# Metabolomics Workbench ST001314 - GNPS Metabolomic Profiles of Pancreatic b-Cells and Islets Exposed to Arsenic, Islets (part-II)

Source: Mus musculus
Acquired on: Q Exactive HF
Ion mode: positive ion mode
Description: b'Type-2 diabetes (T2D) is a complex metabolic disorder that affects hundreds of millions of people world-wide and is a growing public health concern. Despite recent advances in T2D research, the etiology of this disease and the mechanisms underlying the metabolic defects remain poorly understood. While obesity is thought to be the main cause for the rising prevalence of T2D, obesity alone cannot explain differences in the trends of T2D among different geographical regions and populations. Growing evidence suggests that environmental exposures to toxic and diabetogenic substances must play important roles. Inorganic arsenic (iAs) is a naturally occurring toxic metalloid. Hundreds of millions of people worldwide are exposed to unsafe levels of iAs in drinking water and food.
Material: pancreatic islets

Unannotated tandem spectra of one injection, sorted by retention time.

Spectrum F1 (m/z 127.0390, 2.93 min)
Strong, 25-100% at m/z 113.0188, 127.0351.
Weak, 0-25% at m/z 80.9925, 81.0688, 82.0639, 95.0075, 97.0065, 99.0031, 109.0269, 111.0227.

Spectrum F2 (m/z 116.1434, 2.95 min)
Strong, 25-100% at m/z 84.9596.
Weak, 0-25% at m/z 70.0650, 71.9518, 74.0966, 88.0755, 102.9701, 116.1433.

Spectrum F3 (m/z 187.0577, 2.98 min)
Strong, 25-100% at m/z 116.9661, 144.9976, 172.9922, 187.0570.
Weak, 0-25% at m/z 80.9451, 130.9819, 131.9534, 144.9614, 154.9838, 159.9845.

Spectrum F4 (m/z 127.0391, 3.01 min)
Strong, 25-100% at m/z 113.0188.
Weak, 0-25% at m/z 80.9925, 81.0694, 82.0647, 95.0078, 97.0069, 99.0034, 109.0272, 111.0224.

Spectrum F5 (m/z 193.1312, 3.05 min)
Strong, 25-100% at m/z 84.9597, 116.9761, 132.9722, 135.0440, 147.9658, 148.9644, 150.9775, 160.9657, 164.9799, 178.9726.

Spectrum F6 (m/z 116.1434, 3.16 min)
Strong, 25-100% at m/z 84.9596.
Weak, 0-25% at m/z 71.9519, 74.0962, 88.0756, 102.9701, 116.1433.

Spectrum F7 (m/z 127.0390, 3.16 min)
Strong, 25-100% at m/z 113.0189.
Weak, 0-25% at m/z 57.0446, 80.9926, 81.0696, 82.0646, 95.0081, 97.0070, 99.0035, 109.0282, 111.0225.

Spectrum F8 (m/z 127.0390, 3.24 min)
Strong, 25-100% at m/z 113.0187.
Weak, 0-25% at m/z 80.9923, 82.0642, 95.0080, 97.0069, 99.0031, 109.0269, 111.0228.

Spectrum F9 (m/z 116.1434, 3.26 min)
Strong, 25-100% at m/z 84.9596.
Weak, 0-25% at m/z 70.0652, 71.9519, 74.0964, 88.0756, 102.9701, 116.1434.

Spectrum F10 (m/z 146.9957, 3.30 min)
Strong, 25-100% at m/z 84.9596.
Weak, 0-25% at m/z 82.9069, 102.9703, 106.9921, 111.0235.

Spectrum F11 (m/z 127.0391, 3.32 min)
Strong, 25-100% at m/z 113.0187.
Weak, 0-25% at m/z 80.9924, 95.0083, 97.0067, 99.0032, 109.0280, 111.0227.

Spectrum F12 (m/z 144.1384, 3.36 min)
Strong, 25-100% at m/z 84.9597.
Weak, 0-25% at m/z 56.9650, 62.0602, 98.9866, 99.0442, 102.9704, 116.9972, 120.9810, 130.9820, 135.0079.

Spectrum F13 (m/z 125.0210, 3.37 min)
Strong, 25-100% at m/z 88.9526, 111.0233.
Weak, 0-25% at m/z 78.9969, 79.0542, 92.9493, 93.0121, 97.0073, 97.0289, 97.0641, 106.9630.

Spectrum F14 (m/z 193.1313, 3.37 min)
Strong, 25-100% at m/z 72.9372, 90.9480, 116.9765, 132.9689, 135.0442, 147.9657, 150.9817, 160.9656, 164.9792, 178.9723.

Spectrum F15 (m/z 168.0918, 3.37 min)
Strong, 25-100% at m/z 88.9525, 157.0179.
Weak, 0-25% at m/z 78.9499, 84.9598, 89.0710, 104.9483, 106.9634, 114.9709, 128.9865, 143.0021.

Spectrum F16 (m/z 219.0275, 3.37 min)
Strong, 25-100% at m/z 205.0111.
Weak, 0-25% at m/z 154.9393, 172.9510, 175.0007, 186.9981, 190.9562, 190.9964, 203.1430, 206.9804, 219.0254.

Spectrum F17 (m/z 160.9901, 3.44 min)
Strong, 25-100% at m/z 96.9377, 132.9556, 132.9773, 146.9932, 159.0135.
Weak, 0-25% at m/z 98.9592, 114.9486, 115.0143, 116.9653, 146.9729.

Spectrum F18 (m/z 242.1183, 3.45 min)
Strong, 25-100% at m/z 183.9119, 201.9225, 219.9329, 227.9382.
Weak, 0-25% at m/z 141.1072, 196.9192, 197.0964, 203.9373, 214.9308, 229.9171.

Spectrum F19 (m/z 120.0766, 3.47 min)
Strong, 25-100% at m/z 72.9371, 79.0546, 95.0485, 104.0713, 105.0330, 113.0188.

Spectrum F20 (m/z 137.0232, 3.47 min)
Strong, 25-100% at m/z 74.0964, 84.9596, 88.9524.
Weak, 0-25% at m/z 96.0789, 102.9696, 106.9632, 111.0232, 114.0889, 120.9812.

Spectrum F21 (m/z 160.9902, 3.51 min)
Strong, 25-100% at m/z 96.9376, 116.9651, 132.9557, 132.9808, 146.9932, 159.0135.
Weak, 0-25% at m/z 92.9499, 114.9484, 115.0141, 146.9730.

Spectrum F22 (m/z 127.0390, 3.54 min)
Strong, 25-100% at m/z 113.0189.
Weak, 0-25% at m/z 80.9921, 81.0695, 82.0641, 95.0083, 97.0070, 99.0033, 109.0276, 111.0224.

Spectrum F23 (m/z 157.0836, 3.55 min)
Strong, 25-100% at m/z 88.9525.
Weak, 0-25% at m/z 84.9597, 92.9493, 106.9632, 112.9659, 114.9707, 128.9866, 129.9859, 142.9373, 143.0002.

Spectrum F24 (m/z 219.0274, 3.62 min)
Strong, 25-100% at m/z 205.0110.
Weak, 0-25% at m/z 84.9594, 154.9397, 172.9499, 175.0014, 186.9967, 190.9968, 191.0596, 202.0386, 203.1433.

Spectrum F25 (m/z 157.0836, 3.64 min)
Strong, 25-100% at m/z 88.9525, 157.0818.
Weak, 0-25% at m/z 84.9597, 92.9494, 106.9633, 112.9659, 114.9707, 128.9869, 129.9852, 143.0009.

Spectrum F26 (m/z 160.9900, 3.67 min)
Strong, 25-100% at m/z 96.9376, 132.9561, 132.9810, 146.9937, 159.0136.
Weak, 0-25% at m/z 92.9499, 114.9477, 115.0147, 116.9655, 146.9731.

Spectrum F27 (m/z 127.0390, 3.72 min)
Strong, 25-100% at m/z 113.0188.
Weak, 0-25% at m/z 80.9920, 81.0693, 95.0082, 97.0067, 99.0032, 109.0268, 111.0229.

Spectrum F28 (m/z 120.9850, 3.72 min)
Strong, 25-100% at m/z 60.5350, 79.0548, 81.6967, 85.9634, 105.0335.

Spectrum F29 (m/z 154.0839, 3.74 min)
Strong, 25-100% at m/z 84.9597, 85.9631, 113.0188, 141.0131.
Weak, 0-25% at m/z 86.9539, 90.9032, 90.9476, 99.0033, 108.9587, 140.9402.

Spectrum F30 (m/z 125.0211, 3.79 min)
Strong, 25-100% at m/z 88.9524, 111.0232.
Weak, 0-25% at m/z 78.9973, 79.0540, 92.9004, 93.0128, 97.0074, 97.0280, 97.0647, 106.9631.

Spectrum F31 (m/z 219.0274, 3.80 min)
Strong, 25-100% at m/z 205.0111.
Weak, 0-25% at m/z 84.9598, 154.9398, 172.9495, 175.0017, 186.9975, 190.9566, 190.9968, 203.1423, 206.9813.

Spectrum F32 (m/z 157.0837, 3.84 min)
Strong, 25-100% at m/z 88.9524.
Weak, 0-25% at m/z 84.9596, 92.9496, 106.9629, 112.9660, 114.9706, 128.9861, 129.9860, 143.0008, 157.0853.

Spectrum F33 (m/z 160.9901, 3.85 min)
Strong, 25-100% at m/z 96.9376, 114.9483, 115.0146, 132.9565, 146.9939, 159.0138.
Weak, 0-25% at m/z 116.9652, 129.0317, 132.9812, 146.9733.

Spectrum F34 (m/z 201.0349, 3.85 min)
Strong, 25-100% at m/z 108.9591, 144.0136, 144.9971, 154.9644, 159.0131, 187.0189.
Weak, 0-25% at m/z 106.9436, 132.9026, 172.9508, 186.9668.

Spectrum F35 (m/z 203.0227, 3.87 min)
Strong, 25-100% at m/z 189.0033.
Weak, 0-25% at m/z 56.9649, 132.1024, 156.9820, 161.0103, 170.9912, 173.0046, 174.9894, 185.0058, 193.0009.

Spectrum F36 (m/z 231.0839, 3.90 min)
Strong, 25-100% at m/z 231.0835.
Weak, 0-25% at m/z 84.9591, 183.9116, 184.9689, 188.9241, 198.9863, 199.9437, 201.9238, 203.0196, 217.9533.

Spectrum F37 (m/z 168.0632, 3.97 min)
Strong, 25-100% at m/z 72.9370, 84.9596, 85.9630, 90.9476, 104.9632, 106.9434, 108.9588.
Weak, 0-25% at m/z 105.9347, 122.9738, 150.9688.

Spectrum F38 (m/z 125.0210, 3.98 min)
Strong, 25-100% at m/z 111.0232.
Weak, 0-25% at m/z 78.9972, 81.0701, 88.9524, 92.9496, 93.0131, 97.0076, 97.0646, 97.0770, 108.0455.

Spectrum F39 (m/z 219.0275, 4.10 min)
Strong, 25-100% at m/z 205.0106.
Weak, 0-25% at m/z 84.9595, 156.9905, 172.9512, 173.0114, 175.0021, 186.9939, 187.0285, 190.9959, 206.9801.

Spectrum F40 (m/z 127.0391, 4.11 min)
Strong, 25-100% at m/z 113.0189.
Weak, 0-25% at m/z 80.9922, 81.0695, 82.0640, 95.0083, 97.0068, 99.0030, 109.0273, 111.0236.

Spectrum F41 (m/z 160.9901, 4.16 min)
Strong, 25-100% at m/z 96.9374, 114.9484, 115.0146, 116.9652, 129.0307, 132.9572, 146.9730, 146.9936, 159.0136.
Weak, 0-25% at m/z 132.9804.

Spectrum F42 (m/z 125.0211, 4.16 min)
Strong, 25-100% at m/z 111.0232.
Weak, 0-25% at m/z 78.9972, 79.0539, 88.9529, 92.9496, 93.0126, 97.0078, 97.0284, 97.0643, 106.9630.

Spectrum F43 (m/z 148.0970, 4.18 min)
Strong, 25-100% at m/z 84.9597.
Weak, 0-25% at m/z 88.0758, 97.0072, 102.9702, 106.9917, 111.0231, 120.9806, 121.0265, 125.0026, 148.0938.

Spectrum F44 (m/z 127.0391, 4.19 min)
Strong, 25-100% at m/z 113.0188.
Weak, 0-25% at m/z 80.9920, 95.0080, 97.0068, 99.0032, 109.0280, 111.0224.

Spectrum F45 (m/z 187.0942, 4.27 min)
Strong, 25-100% at m/z 116.9662, 144.9981, 172.9922, 187.0934.
Weak, 0-25% at m/z 80.9451, 130.9815, 131.9533, 141.0139, 154.9852, 159.9844.

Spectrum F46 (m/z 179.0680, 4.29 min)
Strong, 25-100% at m/z 72.9370, 84.9597, 90.9478, 104.9632, 118.9424, 122.9735, 132.9582, 136.9530, 150.9692, 159.0123.

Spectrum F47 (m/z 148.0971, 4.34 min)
Strong, 25-100% at m/z 84.9597.
Weak, 0-25% at m/z 88.0758, 97.0077, 102.9701, 106.9926, 111.0231, 120.9811, 121.0263, 125.0028, 148.0941.

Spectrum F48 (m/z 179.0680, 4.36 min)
Strong, 25-100% at m/z 84.9596, 90.9476, 104.9632, 118.9428, 132.9587, 136.9530, 150.9674, 179.0645.
Weak, 0-25% at m/z 119.0185, 122.9734.

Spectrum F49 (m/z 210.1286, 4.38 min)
Strong, 25-100% at m/z 150.0852, 191.0895, 192.0957, 193.1016.
Weak, 0-25% at m/z 122.0902, 148.1057, 149.0789, 151.0913, 163.1171, 164.1238.

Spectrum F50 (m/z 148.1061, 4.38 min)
Strong, 25-100% at m/z 84.9597, 148.1057.
Weak, 0-25% at m/z 88.0757, 102.9701, 106.9916, 111.0233, 120.0907, 120.9810, 121.0826, 125.0026.

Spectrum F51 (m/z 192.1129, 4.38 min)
Strong, 25-100% at m/z 151.0910, 152.0941.
Weak, 0-25% at m/z 84.9597, 123.0957, 124.0998, 148.1042, 149.1104, 150.0852, 150.1154, 175.0880.

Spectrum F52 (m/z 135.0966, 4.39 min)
Strong, 25-100% at m/z 84.9596, 135.0968.
Weak, 0-25% at m/z 102.9700.

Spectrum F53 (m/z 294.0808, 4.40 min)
Strong, 25-100% at m/z 265.0793, 266.0856, 284.0962.
Weak, 0-25% at m/z 84.9598, 178.0476, 179.0536, 220.0807, 248.0766, 283.0898, 294.0786.

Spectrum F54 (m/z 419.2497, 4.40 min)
Strong, 25-100% at m/z 191.0893, 192.0955, 193.1015, 210.1283.
Weak, 0-25% at m/z 148.1060, 149.0789, 150.0851, 151.0910, 163.1173, 211.1313.

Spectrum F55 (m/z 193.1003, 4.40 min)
Strong, 25-100% at m/z 151.0909, 152.0941.
Weak, 0-25% at m/z 84.9595, 123.0957, 124.0998, 148.1045, 149.1105, 150.0849, 150.1150, 175.0880.

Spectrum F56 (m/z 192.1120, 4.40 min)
Strong, 25-100% at m/z 150.0850.
Weak, 0-25% at m/z 122.0900, 123.0956, 147.0977, 148.1056, 149.1117, 151.0909, 173.0782, 174.0847.

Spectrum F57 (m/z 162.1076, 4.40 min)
Strong, 25-100% at m/z 84.9597, 135.0987, 136.1059, 162.1089.
Weak, 0-25% at m/z 102.9691, 120.9794, 132.0775, 133.0839, 134.0914, 145.0838.

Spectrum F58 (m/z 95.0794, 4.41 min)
Strong, 25-100% at m/z 95.0787.
Weak, 0-25% at m/z 67.0536, 68.0495, 68.0571.

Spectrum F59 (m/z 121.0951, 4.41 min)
Strong, 25-100% at m/z 84.9596.
Weak, 0-25% at m/z 88.9522, 93.0666, 94.0729, 95.0794, 102.9703, 104.9480, 111.0229.

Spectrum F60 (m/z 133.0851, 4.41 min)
Strong, 25-100% at m/z 84.9596.
Weak, 0-25% at m/z 102.9701, 120.9808.

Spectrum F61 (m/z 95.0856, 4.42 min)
Strong, 25-100% at m/z 67.0542.
Weak, 0-25% at m/z 68.0571, 69.0631.

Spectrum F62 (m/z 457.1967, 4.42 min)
Strong, 25-100% at m/z 265.0794, 266.0852, 267.0909, 284.0960.
Weak, 0-25% at m/z 248.0746, 283.0884, 411.1682, 438.1583, 439.1638, 455.1862.

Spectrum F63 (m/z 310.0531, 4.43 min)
Strong, 25-100% at m/z 134.0904, 135.0972, 136.1056, 148.1058, 263.9057, 281.0509, 282.0583, 292.0171, 310.0533.
Weak, 0-25% at m/z 277.9196.

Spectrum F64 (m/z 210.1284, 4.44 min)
Strong, 25-100% at m/z 150.0851, 192.0955, 193.1013.
Weak, 0-25% at m/z 122.0899, 148.1061, 149.0794, 149.1120, 151.0907, 191.0888, 210.1278.

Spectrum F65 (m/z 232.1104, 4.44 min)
Strong, 25-100% at m/z 232.1102.
Weak, 0-25% at m/z 96.0057, 97.0126, 183.9127, 186.0823, 187.0291, 199.9456, 214.0783, 215.0862, 217.9542.

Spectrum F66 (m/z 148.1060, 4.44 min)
Strong, 25-100% at m/z 84.9596, 148.1056.
Weak, 0-25% at m/z 88.0756, 102.9702, 106.9917, 111.0230, 121.0284, 121.0830, 125.0023.

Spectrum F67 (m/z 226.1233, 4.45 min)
Strong, 25-100% at m/z 90.9765, 162.0827, 179.1108, 180.1179, 226.1205.
Weak, 0-25% at m/z 84.9591, 134.0905, 136.0687, 212.9624, 218.1220.

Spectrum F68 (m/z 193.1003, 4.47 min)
Strong, 25-100% at m/z 84.9597, 152.0941.
Weak, 0-25% at m/z 102.9703, 135.0441, 147.9658, 148.9756, 150.1159, 151.0910, 163.0033, 165.9760.

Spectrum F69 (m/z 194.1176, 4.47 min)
Strong, 25-100% at m/z 84.9596, 152.0939, 194.1158.
Weak, 0-25% at m/z 102.9700, 103.9393, 135.0440, 147.9654, 148.9755, 151.0908, 163.0032.

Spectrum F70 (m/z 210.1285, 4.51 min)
Strong, 25-100% at m/z 150.0850, 191.0892, 192.0956, 193.1014.
Weak, 0-25% at m/z 122.0907, 148.1057, 149.0793, 151.0910, 163.1166, 164.1235.

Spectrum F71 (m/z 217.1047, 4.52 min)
Strong, 25-100% at m/z 203.0175, 217.1047.
Weak, 0-25% at m/z 84.9597, 154.9951, 157.0840, 173.0057, 185.0092, 189.0009, 198.9858, 202.9646.

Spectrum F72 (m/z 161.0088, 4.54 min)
Strong, 25-100% at m/z 96.9377, 114.9484, 115.0146, 116.9650, 129.0304, 132.9571, 146.9733, 146.9940, 159.0135, 161.0101.

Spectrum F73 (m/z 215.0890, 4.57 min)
Strong, 25-100% at m/z 215.0886.
Weak, 0-25% at m/z 84.9590, 132.9024, 159.0294, 168.9248, 182.9026, 186.9344, 187.0250, 200.9515, 205.0384.

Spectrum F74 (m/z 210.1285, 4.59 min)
Strong, 25-100% at m/z 150.0851, 191.0894, 192.0957, 193.1016.
Weak, 0-25% at m/z 145.9657, 148.1055, 149.0789, 151.0914, 163.1171, 164.1241.

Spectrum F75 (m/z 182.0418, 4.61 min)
Strong, 25-100% at m/z 72.9370, 84.9596, 90.9476, 104.9633, 105.9348, 107.9503, 123.9453, 149.9604, 150.9685, 167.9714.

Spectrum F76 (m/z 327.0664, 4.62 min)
Strong, 25-100% at m/z 213.0082, 327.0661.
Weak, 0-25% at m/z 98.9842, 174.9919, 194.9981, 213.0439, 214.0101.

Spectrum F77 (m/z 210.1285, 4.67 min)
Strong, 25-100% at m/z 150.0849, 191.0890, 192.0954, 193.1011.
Weak, 0-25% at m/z 145.9660, 148.1062, 149.0794, 151.0397, 151.0910, 163.9776.

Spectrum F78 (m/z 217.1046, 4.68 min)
Strong, 25-100% at m/z 203.0174, 217.1044.
Weak, 0-25% at m/z 84.9591, 141.0220, 173.0067, 185.0086, 189.0014, 199.0219, 202.9639, 204.0177.

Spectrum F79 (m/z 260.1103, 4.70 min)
Strong, 25-100% at m/z 183.9120, 201.9227, 203.9380, 213.9212, 227.9375, 260.1093.
Weak, 0-25% at m/z 186.9353, 213.9599, 231.9697, 242.9284.

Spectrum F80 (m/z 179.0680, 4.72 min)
Strong, 25-100% at m/z 84.9598, 90.9477, 104.9634, 150.9678, 179.0651.
Weak, 0-25% at m/z 72.9372, 118.9427, 119.0184, 132.9587, 136.9530.

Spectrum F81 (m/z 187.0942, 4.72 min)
Strong, 25-100% at m/z 116.9660, 144.9972, 172.9921, 187.0937.
Weak, 0-25% at m/z 80.9451, 130.9816, 131.9532, 141.0137, 154.9849, 159.9845.

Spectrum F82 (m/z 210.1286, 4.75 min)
Strong, 25-100% at m/z 150.0852, 191.0893, 192.0960, 193.1015.
Weak, 0-25% at m/z 84.9596, 145.9660, 149.0798, 151.0390, 151.0913, 163.9778.

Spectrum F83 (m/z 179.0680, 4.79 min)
Strong, 25-100% at m/z 84.9598, 90.9476, 104.9632, 118.9425, 150.9679, 179.0643.
Weak, 0-25% at m/z 72.9375, 119.0189, 132.9548, 136.9534.

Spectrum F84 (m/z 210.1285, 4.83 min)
Strong, 25-100% at m/z 150.0851, 192.0958, 193.1013.
Weak, 0-25% at m/z 84.9593, 145.9663, 149.0786, 151.0393, 151.0914, 163.9765, 191.0888.

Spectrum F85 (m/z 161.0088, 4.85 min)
Strong, 25-100% at m/z 96.9377, 114.9487, 115.0145, 116.9652, 129.0306, 132.9571, 146.9733, 146.9940, 159.0134, 161.0099.

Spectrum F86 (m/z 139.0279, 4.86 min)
Strong, 25-100% at m/z 74.0965, 84.9597, 88.9526.
Weak, 0-25% at m/z 96.0797, 102.9698, 106.9638, 111.0228, 114.0896, 120.9813, 125.0403.

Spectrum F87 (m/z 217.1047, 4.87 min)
Strong, 25-100% at m/z 203.0172, 217.1045.
Weak, 0-25% at m/z 84.9598, 170.9898, 173.0051, 185.0076, 186.9699, 189.0016, 199.0215, 202.9638.

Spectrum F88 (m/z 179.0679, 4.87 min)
Strong, 25-100% at m/z 84.9594, 104.9633, 179.0645.
Weak, 0-25% at m/z 90.9477, 118.9428, 119.0185, 122.9741, 132.9585, 136.9532, 150.9683.

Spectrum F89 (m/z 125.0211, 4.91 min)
Strong, 25-100% at m/z 111.0232.
Weak, 0-25% at m/z 56.9651, 78.9971, 79.0546, 88.9520, 92.9495, 93.0124, 97.0076, 97.0641, 125.0196.

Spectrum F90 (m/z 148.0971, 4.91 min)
Strong, 25-100% at m/z 84.9596.
Weak, 0-25% at m/z 88.0756, 97.0075, 102.9700, 111.0232, 120.9808, 125.0023, 148.0969.

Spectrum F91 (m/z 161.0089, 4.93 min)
Strong, 25-100% at m/z 96.9376, 114.9480, 115.0145, 116.9651, 129.0305, 132.9571, 146.9730, 146.9936, 159.0135, 161.0104.

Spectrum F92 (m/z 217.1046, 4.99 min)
Strong, 25-100% at m/z 203.0167, 217.1044.
Weak, 0-25% at m/z 84.9591, 154.9942, 173.0058, 185.0068, 186.9678, 189.0008, 199.0219, 202.9635.

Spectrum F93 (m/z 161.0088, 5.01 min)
Strong, 25-100% at m/z 96.9377, 114.9481, 115.0145, 116.9658, 129.0304, 132.9571, 146.9733, 146.9941, 159.0135, 161.0101.

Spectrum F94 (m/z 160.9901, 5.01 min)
Strong, 25-100% at m/z 96.9376, 114.9482, 115.0143, 129.0308, 132.9572, 146.9729, 146.9930, 159.0134.
Weak, 0-25% at m/z 116.9651, 127.0336.

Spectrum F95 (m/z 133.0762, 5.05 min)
Strong, 25-100% at m/z 133.0760.
Weak, 0-25% at m/z 56.9424, 68.9821, 72.9371, 74.9525, 86.9923, 90.9474, 104.9633, 118.9424, 119.0185.

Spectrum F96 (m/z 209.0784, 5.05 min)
Strong, 25-100% at m/z 84.9597, 163.0027, 209.0784.
Weak, 0-25% at m/z 98.9871, 102.9701, 144.9940, 145.9666, 149.0110, 177.0077, 192.0969.

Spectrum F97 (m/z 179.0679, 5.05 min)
Strong, 25-100% at m/z 84.9596, 90.9477, 104.9634, 179.0644.
Weak, 0-25% at m/z 72.9369, 118.9425, 119.0179, 132.9586, 136.9534, 150.9684.

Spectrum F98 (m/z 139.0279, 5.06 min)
Strong, 25-100% at m/z 74.0964, 84.9597, 88.9526.
Weak, 0-25% at m/z 96.0787, 102.9705, 106.9639, 111.0236, 114.0888, 120.9808, 125.0386.

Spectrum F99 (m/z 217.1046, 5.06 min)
Strong, 25-100% at m/z 203.0166, 217.1045.
Weak, 0-25% at m/z 84.9592, 154.9946, 173.0054, 185.0061, 186.9686, 189.0011, 199.0223, 202.9636.

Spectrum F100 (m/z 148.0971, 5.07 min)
Strong, 25-100% at m/z 84.9596.
Weak, 0-25% at m/z 88.0755, 97.0076, 102.9701, 111.0231, 120.9805, 121.0264, 125.0023.
